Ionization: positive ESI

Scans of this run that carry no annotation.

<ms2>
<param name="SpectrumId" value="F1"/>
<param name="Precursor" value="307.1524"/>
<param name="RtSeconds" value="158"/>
<mass_to_charge>307.1530 265.0734 305.1536 123.0820 190.0450 255.1390 289.1410 182.0734 213.1244 273.1483 148.0829 245.0705 280.1556 289.8098 302.3721 225.0701 102.0949 120.0837 153.0267 161.0636 196.0835 204.0963 243.1775 272.1077 275.1000 119.0500 242.0818 291.2062 181.0451 117.0712 147.0582 251.1333 127.1060 233.1899 159.1181 179.1477</mass_to_charge>
<I>100 12 6 4 4 4 3 3 3 3 3 3 3 3 3 3 3 3 3 3 3 3 3 3 3 3 3 3 2 2 2 2 2 2 2 2</I>
</ms2>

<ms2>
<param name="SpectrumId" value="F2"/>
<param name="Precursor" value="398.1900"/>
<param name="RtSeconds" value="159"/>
<mass_to_charge>266.1485 248.1418 267.1512 398.1849 396.2149 265.0825 396.1710 183.1204 136.0525 262.0770 380.1811 135.0827 165.0924 243.7321 315.1022 337.1666 360.2312 127.0800 230.9909 189.0422 336.1482 132.0785 200.0509 309.1347 151.0407 162.0633 150.0668 197.0851 155.0895 194.0970 228.0628 235.1691 306.1123 161.0874 219.0163 230.1300</mass_to_charge>
<I>100 17 12 10 8 7 7 6 6 6 6 5 5 5 5 5 5 5 4 4 4 4 4 4 4 4 4 4 3 3 3 3 3 3 3 3</I>
</ms2>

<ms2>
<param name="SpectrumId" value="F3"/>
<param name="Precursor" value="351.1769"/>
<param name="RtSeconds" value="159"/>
<mass_to_charge>351.1769 151.0373 183.1013 207.0651 331.1140 333.1648 293.1359 305.0676 349.1635 332.1098 349.2008 240.0666 181.0465 216.0875 281.0865 295.1214 333.1919 159.0670 148.0697 179.0683 118.0780 177.0682 182.0536 161.9849 168.0728 207.0469 212.0698 232.1127 268.1223 349.1302 213.1510 217.1207 279.2379 291.1576 291.2210 180.0751</mass_to_charge>
<I>100 20 15 14 14 12 12 11 11 11 10 10 9 9 9 9 9 9 8 8 8 7 7 7 7 7 7 7 7 7 7 7 7 7 7 7</I>
</ms2>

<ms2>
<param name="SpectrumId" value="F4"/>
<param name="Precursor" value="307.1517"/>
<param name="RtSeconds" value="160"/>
<mass_to_charge>307.1529 121.0371 289.1536 251.2013 230.0925 305.1352 118.0251 189.0775 167.0600 217.0987 236.1638 235.0396 110.0715 236.1181 152.0611 292.2006 125.0947 152.1022 271.1464 154.0928 167.0752 224.1544 281.0805 294.0966 202.1114 258.1689 97.0656 164.1407 177.0564 81.0347 111.0784 125.0272 167.1066 216.1288 83.0467 141.0745</mass_to_charge>
<I>100 6 6 5 4 4 4 4 4 4 4 4 4 4 4 4 3 3 3 3 3 3 3 3 3 3 3 3 3 3 3 3 3 3 3 3</I>
</ms2>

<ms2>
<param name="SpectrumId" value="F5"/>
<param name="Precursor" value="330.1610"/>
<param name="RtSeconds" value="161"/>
<mass_to_charge>330.1609 287.1268 151.0752 137.0583 255.1032 189.0932 163.0763 227.1027 313.1483 253.0829 308.1492 152.0787 167.0680 195.0807 165.0711 175.1181 253.1231 211.0805 225.0950 207.0526 237.0893 161.0614 153.0639 147.1144 169.0644 196.0830 266.0953 175.0702 293.2218 311.1192 314.1437 137.0967 296.2025 181.0633 207.1039 311.2105</mass_to_charge>
<I>100 77 75 32 24 23 20 20 20 19 19 18 16 15 13 13 12 12 12 11 11 11 10 10 10 10 10 10 10 10 9 9 9 9 9 9</I>
</ms2>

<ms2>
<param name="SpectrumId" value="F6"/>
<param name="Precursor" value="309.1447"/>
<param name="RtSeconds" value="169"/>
<mass_to_charge>309.1457 307.1517 99.0801 139.0473 289.1432 291.1355 301.1338 239.1281 293.2060 265.1520 199.0932 137.1024 123.0804 140.0511 209.0884 291.1729 121.0356 148.0948 159.0654 204.0905 198.0662 188.1061 236.0901 256.1348 302.0543 130.0409 275.1621 119.0501 137.0623 178.0431 278.1236 179.1106 305.1158 153.0766 235.1036 268.0463</mass_to_charge>
<I>100 67 8 8 5 5 5 4 4 4 4 3 3 3 3 3 2 2 2 2 2 2 2 2 2 2 2 2 2 2 2 2 2 2 2 2</I>
</ms2>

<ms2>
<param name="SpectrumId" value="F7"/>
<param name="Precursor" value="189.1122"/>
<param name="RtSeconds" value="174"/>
<mass_to_charge>189.1135 125.0946 97.1022 171.0999 83.0846 147.0453 137.0979 142.0672 149.0679 175.0365 133.1030 155.0842 101.0931 83.0520 107.0826 170.1163 173.1288 153.0778 154.0904 140.1077 135.0780 169.0350 123.0808 151.1144 160.1145</mass_to_charge>
<I>100 59 32 26 18 11 8 7 6 5 5 5 5 4 4 4 4 4 4 4 4 4 4 3 3</I>
</ms2>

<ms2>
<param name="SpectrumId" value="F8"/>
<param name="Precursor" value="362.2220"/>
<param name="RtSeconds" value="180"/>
<mass_to_charge>133.0842 89.0611 177.1116 102.0674 327.2110 199.1232 307.1912 155.0987 221.1386 309.2020 248.1367 360.2059 146.0930 304.0914 143.1041 181.0463 121.0690 251.1276 300.0992 201.1258 183.0944 326.2311 345.1088 180.0734 194.1108 270.0930 282.1663 80.0529 124.0797 109.0625 115.0715 163.0777 163.1107 165.0957 175.0394 125.0973</mass_to_charge>
<I>100 48 32 27 18 16 16 15 14 13 11 11 11 10 9 8 8 8 7 7 7 7 7 7 7 6 6 6 6 6 6 6 6 6 6 6</I>
</ms2>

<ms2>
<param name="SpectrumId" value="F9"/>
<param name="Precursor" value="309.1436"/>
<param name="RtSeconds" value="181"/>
<mass_to_charge>291.1337 309.1431 307.1521 292.1362 121.0412 99.0787 273.1233 274.1269 141.0921 273.1842 258.0931 259.0869 263.1345 153.0917 108.0861 247.1448 184.0770 249.1538 140.1075</mass_to_charge>
<I>100 58 32 10 7 6 5 5 4 3 3 3 3 3 2 2 2 2 2</I>
</ms2>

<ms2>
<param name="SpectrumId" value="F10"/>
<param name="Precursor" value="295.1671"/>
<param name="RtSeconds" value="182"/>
<mass_to_charge>295.1658 277.1561 121.0398 278.1577 135.0836 139.0507 139.1102 293.1294 259.1572 279.1283 93.0713 127.0799 276.1623 199.1386 237.0881 122.0408 123.1177 169.0478 83.0415 216.1142 163.1172 107.0865 181.1471 197.1136 252.1600 159.1183 122.0569 166.0836 120.9891 136.0646 154.0654 248.1758 164.0755 170.0595 270.0856 273.0790</mass_to_charge>
<I>100 48 41 11 5 4 4 4 3 3 3 3 3 2 2 2 2 2 2 2 2 2 2 2 2 2 2 2 2 2 2 2 2 2 2 2</I>
</ms2>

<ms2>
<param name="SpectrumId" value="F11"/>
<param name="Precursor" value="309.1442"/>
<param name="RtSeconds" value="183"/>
<mass_to_charge>291.1349 309.1446 292.1366 307.1544 121.0391 273.1211 99.0792 107.0872 293.1912 307.0939 100.0859</mass_to_charge>
<I>100 89 25 14 5 4 3 3 3 3 2</I>
</ms2>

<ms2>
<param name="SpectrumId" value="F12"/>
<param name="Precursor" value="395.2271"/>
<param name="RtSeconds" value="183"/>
<mass_to_charge>89.0602 166.0895 133.0866 188.1025 177.1122 262.1582 144.0773 393.1834 393.2423 384.2341 210.1110 131.0726 97.0615 239.1312 199.1229 151.0378 125.0489 195.1206 181.1266 359.2195 379.2172 179.1353 246.1343 261.1279 302.1110 384.7328 192.1150 287.1383 175.0976 198.1075 276.0425 375.1895 111.0850 145.0887 151.0729 178.1161</mass_to_charge>
<I>100 65 49 45 37 35 30 23 17 16 14 14 13 13 12 11 10 10 10 10 10 9 9 9 9 9 9 9 9 9 9 9 8 8 8 8</I>
</ms2>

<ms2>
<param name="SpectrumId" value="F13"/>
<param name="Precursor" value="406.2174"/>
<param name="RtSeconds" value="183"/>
<mass_to_charge>406.2174 403.7135 144.0750 210.1115 166.0897 89.0592 133.0826 391.2559 127.0703 188.1026 209.0769 232.1306 111.0819 143.1160 376.1692 395.7181 245.1389 389.1642 286.1069 395.7885 132.0505 230.0943 300.1580 191.0693 79.0502 129.0689 304.1352 403.4258 106.0685 111.0411 184.0679 191.1018</mass_to_charge>
<I>100 11 7 7 6 5 5 5 4 4 4 3 3 3 3 3 3 3 3 3 3 2 2 2 2 2 2 2 2 2 2 2</I>
</ms2>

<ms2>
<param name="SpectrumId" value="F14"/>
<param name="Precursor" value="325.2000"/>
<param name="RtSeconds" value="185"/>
<mass_to_charge>325.1975 323.1796 181.0499 199.0567 137.0589 295.1353 301.0766 163.0744 323.1545 133.1032 307.1913 183.0945 149.0808 208.0896 93.0711 192.0763 175.1014 207.0945 207.1418 187.1526 225.0504 280.0980 131.0336 141.0901 231.1708 289.0739 145.0637 181.1214 187.0917 307.0965 323.0676 226.1566 313.0624 181.0217 196.0871 306.1281</mass_to_charge>
<I>100 10 6 6 6 6 5 5 4 4 4 4 3 3 3 3 3 3 3 3 3 3 3 3 3 3 3 3 3 3 3 2 2 2 2 2</I>
</ms2>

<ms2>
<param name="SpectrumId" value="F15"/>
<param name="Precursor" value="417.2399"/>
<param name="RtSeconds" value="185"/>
<mass_to_charge>89.0602 133.0846 177.1091 188.1005 167.0689 166.0881 387.1492 173.0655 144.0780 199.1240 210.1161 102.0677 87.0449 232.1272 401.1595 80.0569 257.0689 346.2084 131.0675 356.6753 155.1010 151.0412 190.0617 261.1515 383.2430 111.0705 193.0888 284.1619 300.1860 184.1104 363.2259 75.0452 132.1012 147.1229 169.0895 175.0950</mass_to_charge>
<I>100 73 41 41 24 23 22 22 20 19 18 17 16 14 13 12 12 12 11 11 10 10 10 10 9 9 9 9 9 9 9 8 8 8 8 8</I>
</ms2>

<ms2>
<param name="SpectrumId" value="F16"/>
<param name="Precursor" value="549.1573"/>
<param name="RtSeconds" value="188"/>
<mass_to_charge>549.1606 305.1349 233.1192 369.1438 547.2388 133.0878 181.0497 265.1733 321.1639 547.1817 183.0574 465.2423 267.1221 388.1302 87.0480 249.1276 323.1380 457.1911 530.2847 545.7895 252.9994 269.1761 325.1269 345.1385 199.1345 211.1103 405.1247 134.0503 145.0233 246.1516 307.1473 399.2936 141.0883 291.1134 364.1526 391.7110</mass_to_charge>
<I>100 12 9 9 8 8 8 8 8 7 7 7 6 6 6 6 6 6 6 6 6 6 6 6 6 6 6 5 5 5 5 5 5 5 5 5</I>
</ms2>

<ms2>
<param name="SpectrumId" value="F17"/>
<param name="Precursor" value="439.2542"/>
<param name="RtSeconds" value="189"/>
<mass_to_charge>89.0601 437.2495 133.0848 177.1121 166.0899 188.1049 232.1319 221.1360 144.0789 155.0964 437.1684 181.0495 436.2333 277.1015 419.1997 221.1586 281.1244 291.1458 249.1185 164.1034 178.1133 243.1423 179.0752 354.1160 389.1181 179.1086 238.1153 428.2523 151.0744 210.1201 407.2354 181.0805 266.0656 336.1986 342.1934</mass_to_charge>
<I>100 64 53 47 46 33 33 23 22 18 16 13 13 12 12 11 10 10 9 9 9 9 8 8 8 8 8 8 8 8 8 7 7 7 7</I>
</ms2>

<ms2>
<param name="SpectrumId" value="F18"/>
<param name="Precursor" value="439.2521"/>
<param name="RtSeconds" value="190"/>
<mass_to_charge>437.2529 89.0587 133.0852 166.0897 199.1256 221.1346 177.1160 301.0958 205.0900 155.0996 191.0806 261.1410 437.1804 135.0775 243.1542 144.0771 233.1164 249.1143 267.1125 95.0505 158.0658 243.0750 235.1389 309.1072 146.0952 192.9444 239.0661 299.0631 310.6866 102.0677 218.0995 232.1330 279.1561 293.1505 298.1724 389.2233</mass_to_charge>
<I>100 58 46 40 22 20 20 18 16 15 15 14 13 13 13 12 12 11 11 11 11 11 11 10 10 9 9 9 9 9 9 9 9 9 9 9</I>
</ms2>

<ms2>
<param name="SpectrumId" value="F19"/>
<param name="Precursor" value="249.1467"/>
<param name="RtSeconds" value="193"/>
<mass_to_charge>249.1461 138.0032 149.1234 153.1001 107.0832 169.0866 123.0804 187.1459 97.1026 147.0857 232.1376 147.1155 85.0695 118.0437 175.1160 99.0456 176.1183 192.0826 164.0785 209.0918 135.0786 153.0843 231.1451 133.0828 201.0413 247.0890 227.2080 161.0601</mass_to_charge>
<I>100 6 6 6 5 5 5 5 5 4 4 4 4 4 4 4 4 4 4 4 4 3 3 3 3 3 3 3</I>
</ms2>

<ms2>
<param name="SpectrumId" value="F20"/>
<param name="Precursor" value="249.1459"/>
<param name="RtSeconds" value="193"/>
<mass_to_charge>249.1468 148.0748 171.0618 188.0024 177.1370 213.0999 137.0828 171.0080 200.0822 205.0847 121.0376 171.1172 236.0929 119.0161 133.1029 134.0575 133.0653 169.1233 143.0844 192.0712 131.0039 142.0150 184.0768 208.1343 233.1121 147.0805 166.0698 186.0663 187.0305 180.0665 141.0937 150.9828 179.0332 205.0164 205.1226 213.1272</mass_to_charge>
<I>100 11 9 7 6 6 5 5 5 5 5 5 5 5 5 5 5 5 5 5 4 4 4 4 4 4 4 4 4 4 4 4 4 4 4 4</I>
</ms2>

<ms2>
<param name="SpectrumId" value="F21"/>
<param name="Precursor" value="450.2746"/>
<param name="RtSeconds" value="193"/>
<mass_to_charge>133.0851 89.0605 155.0987 177.1117 447.2215 124.0818 221.1405 251.1285 267.1483 359.2526 408.8875 228.0802 137.0583 264.1551 87.0443 146.1010 130.0916 409.2083 181.0560 335.1569 396.6606 241.0922 359.1815 175.0702 199.1189 361.1949 411.1411 96.0562 269.0693 317.0837 364.1811 83.0502 135.0843 165.0888 207.0848 434.1768</mass_to_charge>
<I>100 87 41 41 23 22 21 21 20 20 19 16 16 16 14 13 13 13 13 13 13 12 12 12 12 12 12 11 11 11 11 11 11 11 11 11</I>
</ms2>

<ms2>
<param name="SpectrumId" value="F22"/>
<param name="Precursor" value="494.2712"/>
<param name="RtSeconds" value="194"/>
<mass_to_charge>494.2683 491.2611 483.2835 89.0605 492.2878 177.1116 166.0893 491.7890 492.2270 235.0655 233.1559 188.1008 133.0877 475.2509 283.1881 483.7848 284.9663 144.0774 161.0578 181.0606 248.1172 267.1098 423.2037 121.0269 165.0902 331.1726 221.1399 249.1497 326.9507 287.1212 394.1830 175.1003 107.0867 137.0554 199.0972 267.1602</mass_to_charge>
<I>100 18 13 9 6 6 5 5 5 5 5 5 4 4 4 4 4 4 4 4 4 4 4 4 4 4 4 4 4 3 3 3 3 3 3 3</I>
</ms2>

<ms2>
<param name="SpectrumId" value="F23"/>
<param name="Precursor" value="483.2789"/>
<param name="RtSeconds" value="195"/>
<mass_to_charge>89.0599 481.2722 177.1127 188.1036 166.0904 481.2383 133.0838 243.1533 144.0779 199.1351 221.1365 210.1119 87.0473 287.1839 472.7907 281.1364 153.0945 167.0658 131.0622 293.1703 384.1060 265.1628 267.1649 465.2408 480.2374 255.1229 152.0390 229.0266 309.1791 421.1873 140.0676 481.1749 213.1327 232.1226</mass_to_charge>
<I>100 70 66 63 60 56 46 40 39 30 28 23 22 20 20 15 14 14 13 13 13 12 12 12 12 12 11 11 11 11 11 11 10 10</I>
</ms2>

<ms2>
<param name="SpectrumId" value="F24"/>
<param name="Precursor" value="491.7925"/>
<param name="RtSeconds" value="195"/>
<mass_to_charge>483.2807 483.7809 133.0850 166.0901 188.1059 480.8026 491.7963 232.1307 177.1132 481.3030 125.0984 489.2246 89.0570 435.2317 221.1600 165.0967 232.1019 305.1554 375.1618 490.2503 249.1487 284.1480 350.1756 181.0536 235.0858 490.2107 139.1084 201.1422 211.0817 215.1449 161.0592 254.1448 151.0768 225.1534 340.1633 381.7288</mass_to_charge>
<I>100 83 81 72 70 70 56 54 50 49 39 33 33 32 31 29 29 29 29 27 25 25 25 24 24 24 24 24 24 24 23 23 22 22 22 22</I>
</ms2>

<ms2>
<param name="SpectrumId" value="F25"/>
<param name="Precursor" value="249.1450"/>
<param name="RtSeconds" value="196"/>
<mass_to_charge>249.1474 196.0765 163.0926 209.0976 162.9801 189.1257 201.0222 216.0474 222.1653 83.0854 203.0641 125.0671 113.0581 133.1069 166.0712 175.9740 241.0772 190.0642 240.1553 122.0730 121.1041 204.1307 165.0928 171.1071 174.0891 221.0442 230.1517 193.1168</mass_to_charge>
<I>100 6 5 4 4 4 4 4 4 3 3 3 3 3 3 3 3 3 3 3 3 3 2 2 2 2 2 2</I>
</ms2>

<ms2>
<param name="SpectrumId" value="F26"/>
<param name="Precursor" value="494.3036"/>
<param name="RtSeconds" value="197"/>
<mass_to_charge>177.1135 133.0867 89.0577 221.1387 155.0973 491.2656 199.1261 124.0812 491.2302 146.0902 137.0587 293.1690 251.1303 267.1595 265.1637 131.0832 314.1327 327.1969 397.1853 492.2659 134.0884 309.1990 280.1561 233.1282 315.1175 354.1421 210.9906 388.1590 143.0606 255.0640 302.1671 307.1521 211.1320 351.1229 475.2709 108.0822</mass_to_charge>
<I>100 93 75 57 56 56 56 44 44 35 29 26 25 25 23 22 22 21 21 19 19 19 18 17 16 16 15 15 15 15 15 15 14 14 14 14</I>
</ms2>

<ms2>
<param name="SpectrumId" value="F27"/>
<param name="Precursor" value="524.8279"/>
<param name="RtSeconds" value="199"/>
<mass_to_charge>523.1772 133.0865 280.1510 177.1101 166.0873 89.0604 523.2544 181.0490 188.1015 221.1389 329.0836 522.3077 232.1258 523.2872 124.0837 243.1474 267.1546 309.1697 124.0463 144.0771 167.1014 447.2174 301.1076 117.0912 173.0787 392.1751 210.1100 280.0572 267.1300 522.2708 211.0698 266.1335 162.1025 189.1046 153.0863 263.1626</mass_to_charge>
<I>100 67 49 40 33 32 27 26 23 18 17 15 14 14 12 12 12 12 11 10 10 10 10 10 10 10 9 9 9 9 8 8 8 8 8 7</I>
</ms2>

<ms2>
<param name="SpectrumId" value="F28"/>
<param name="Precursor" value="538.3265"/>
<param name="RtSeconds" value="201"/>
<mass_to_charge>133.0845 177.1112 89.0578 535.2888 221.1374 199.1248 536.2944 155.1022 181.0501 125.0991 337.2058 265.1667 527.2988 536.3223 536.2148 287.1580 102.0644 280.1504 367.1393 263.1375 243.1509 185.0563 175.0993 426.2838 216.0985 313.1246 363.1712 220.0490 146.0905 184.0717 247.0916 298.1746 421.1893 293.1058 237.1099 239.1504</mass_to_charge>
<I>100 97 69 61 57 37 34 28 24 24 23 20 20 20 18 15 14 14 14 14 13 12 12 12 11 11 11 11 10 10 10 10 10 10 9 9</I>
</ms2>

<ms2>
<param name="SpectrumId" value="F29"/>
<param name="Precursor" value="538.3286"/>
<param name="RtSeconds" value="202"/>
<mass_to_charge>177.1113 133.0854 221.1391 89.0575 199.1281 535.3199 535.2800 243.1507 123.0444 124.0799 536.2972 521.2833 245.1134 168.1072 90.0626 143.1214 338.1654 245.1537 266.1378 277.1404 289.1708 419.2320 519.2145 229.0733 354.1009 241.1541 346.1165 111.0795 151.0774 355.1993 422.1283 535.8111 99.0462 248.1010 440.2024 193.0770</mass_to_charge>
<I>100 67 43 38 36 30 30 18 17 15 14 13 13 12 12 11 11 10 10 10 9 9 9 9 9 9 9 9 8 8 8 8 8 8 8 8</I>
</ms2>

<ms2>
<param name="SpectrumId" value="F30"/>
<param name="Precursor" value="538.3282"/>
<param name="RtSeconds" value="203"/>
<mass_to_charge>133.0873 538.3356 535.2839 89.0613 177.1130 155.1024 243.1538 536.2932 190.1241 199.1232 168.1030 519.3237 535.2181 124.0793 486.3466 195.1001 267.1454 535.3323 358.1489 154.0828 321.1250 133.0606 102.0665 252.1243 254.1564 453.1512 516.8170 309.1819 323.1333 422.1244 151.0729 283.1773 536.2157 265.1224 134.0895 278.1380</mass_to_charge>
<I>100 59 55 44 42 30 29 27 23 19 19 18 17 17 17 16 16 15 14 14 14 14 13 13 13 13 13 13 12 12 12 12 12 12 11 11</I>
</ms2>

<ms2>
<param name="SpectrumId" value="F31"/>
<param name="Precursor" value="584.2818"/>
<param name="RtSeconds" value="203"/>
<mass_to_charge>184.0726 582.3251 584.2836 581.3476 581.2758 268.0830 582.2646 179.0748 181.0507 124.0396 185.0797 209.0817 428.1981 317.0864 221.1103 379.2139 582.1773 321.1345 325.1631 387.1159 86.0910 267.1312 499.2396 183.1164 203.0707 400.1373 523.2711 239.0695 307.1440 559.6335 121.0627 163.0528 177.0538 363.1664 458.1647 525.2424</mass_to_charge>
<I>100 90 76 29 18 12 7 7 6 5 5 5 5 4 4 4 4 4 4 3 3 3 3 3 3 3 3 3 3 3 3 3 3 3 3 3</I>
</ms2>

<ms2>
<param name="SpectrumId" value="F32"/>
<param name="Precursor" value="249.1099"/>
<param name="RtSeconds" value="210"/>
<mass_to_charge>249.1077 247.0647 213.0909 246.1575 140.1077 229.0644 231.0671 120.0386 175.0986 188.0894 229.1712 175.0758 245.1050 137.0978 185.0798 163.1428 247.0069 87.0394 163.0886 205.1019 122.1072 211.0647 147.1128 155.1063 213.1355 118.0651 189.1197 86.0575</mass_to_charge>
<I>100 7 4 4 4 4 4 4 4 3 3 3 3 3 3 3 3 3 3 3 3 2 2 2 2 2 2 2</I>
</ms2>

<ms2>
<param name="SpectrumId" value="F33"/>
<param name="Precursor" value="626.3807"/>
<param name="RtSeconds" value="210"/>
<mass_to_charge>623.0334 624.0345 177.1139 133.0873 184.0726 541.0183 477.0021 89.0609 559.0168 246.9125 245.9387 155.0999 615.3558 383.2059 623.8744 624.1107 267.9444 624.3208 199.1225 274.9297 254.9301 367.2132 456.9995 623.3405 416.9754 171.0736 144.0775 624.3647 87.0446 146.0916 476.0038 164.9585 495.0091 542.0119 417.9649 458.9919</mass_to_charge>
<I>100 26 10 7 6 6 6 5 5 5 4 4 4 4 4 4 3 3 3 3 3 3 3 3 3 3 3 3 2 2 2 2 2 2 2 2</I>
</ms2>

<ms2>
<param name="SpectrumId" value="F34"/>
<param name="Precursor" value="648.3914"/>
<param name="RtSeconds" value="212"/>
<mass_to_charge>89.0594 133.0867 177.1103 199.1248 155.0990 265.1684 645.8878 221.1382 243.1532 645.2799 646.3993 252.1080 645.3372 646.2957 184.0720 167.0695 208.1294 151.0739 190.1168 283.0811 207.0633 175.0926 409.1575 453.2595 351.2098 421.2229 149.0648 465.2557 205.0833 322.0659 423.2307 315.1276 400.2067 166.0884 212.1351 511.0985</mass_to_charge>
<I>100 92 75 40 38 37 37 36 32 26 26 22 22 22 21 21 21 20 18 18 17 17 17 17 16 16 16 16 15 15 15 14 14 14 14 14</I>
</ms2>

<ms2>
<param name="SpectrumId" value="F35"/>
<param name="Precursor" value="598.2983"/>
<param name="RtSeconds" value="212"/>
<mass_to_charge>184.0732 598.2969 595.3382 596.3465 185.0780 125.0002 167.0697 596.2856 321.1616 303.1626 375.1465 86.0971 437.2206 181.0518 187.0713 323.1498</mass_to_charge>
<I>100 74 12 6 6 5 4 3 3 3 3 3 2 2 2 2</I>
</ms2>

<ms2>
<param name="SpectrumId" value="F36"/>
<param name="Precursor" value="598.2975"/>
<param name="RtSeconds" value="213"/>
<mass_to_charge>598.2989 184.0734 185.0764 595.3463 596.3503 125.0004 596.2894 595.3027</mass_to_charge>
<I>100 95 10 7 6 4 4 4</I>
</ms2>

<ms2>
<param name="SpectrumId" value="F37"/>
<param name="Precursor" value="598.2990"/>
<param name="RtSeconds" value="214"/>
<mass_to_charge>598.2997 184.0730 124.9988 595.3461 596.3455 185.0783 596.3096 596.2829 167.0710 595.2922</mass_to_charge>
<I>100 94 9 6 4 3 3 3 3 2</I>
</ms2>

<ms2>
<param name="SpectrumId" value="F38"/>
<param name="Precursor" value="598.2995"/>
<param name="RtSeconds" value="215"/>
<mass_to_charge>184.0728 598.2997 595.3505 185.0758 124.9993 596.3294 86.0965 186.0787 167.0713 379.1779 365.1315 151.0386 181.0488 300.1133 299.1029 390.1494</mass_to_charge>
<I>100 63 14 9 6 5 4 3 3 3 2 2 2 2 2 2</I>
</ms2>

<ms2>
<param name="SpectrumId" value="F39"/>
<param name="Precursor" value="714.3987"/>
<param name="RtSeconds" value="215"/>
<mass_to_charge>714.4024 711.9117 712.4210 133.0870 711.3904 703.9154 184.0744 703.4379 531.2637 711.3380 353.1943 656.2513 435.2676 711.3078 89.0598 219.0641 314.1161 351.2067 389.1811 548.3337 173.1576 487.1743 243.1659 315.1229 151.0337 306.1735 182.0669 710.0019 215.1759 355.1424 360.9690 425.1870 548.7024 551.3475 316.1536 413.1753</mass_to_charge>
<I>100 57 17 13 11 11 10 10 10 9 8 8 8 8 7 7 7 7 7 7 7 7 6 6 6 6 6 6 6 6 6 6 6 6 6 6</I>
</ms2>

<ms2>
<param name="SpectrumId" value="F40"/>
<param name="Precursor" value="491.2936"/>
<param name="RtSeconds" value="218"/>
<mass_to_charge>89.0595 133.0850 177.1121 489.2527 102.0680 155.1002 199.1251 134.0880 179.1233 80.0561 245.1417 137.0675 254.1425 124.0820 146.0939 232.1154 453.2809 221.1365 127.1083 166.0895 235.7899 204.1344 251.1221 249.1804 205.1107 222.1463 246.1028 213.1240 265.1218 484.2749 254.1796 457.2337 489.1984 120.0795 123.0413 169.0529</mass_to_charge>
<I>100 98 58 43 31 26 25 22 20 19 19 17 17 16 16 15 15 13 12 12 12 12 12 11 11 10 10 10 10 10 9 9 9 9 9 9</I>
</ms2>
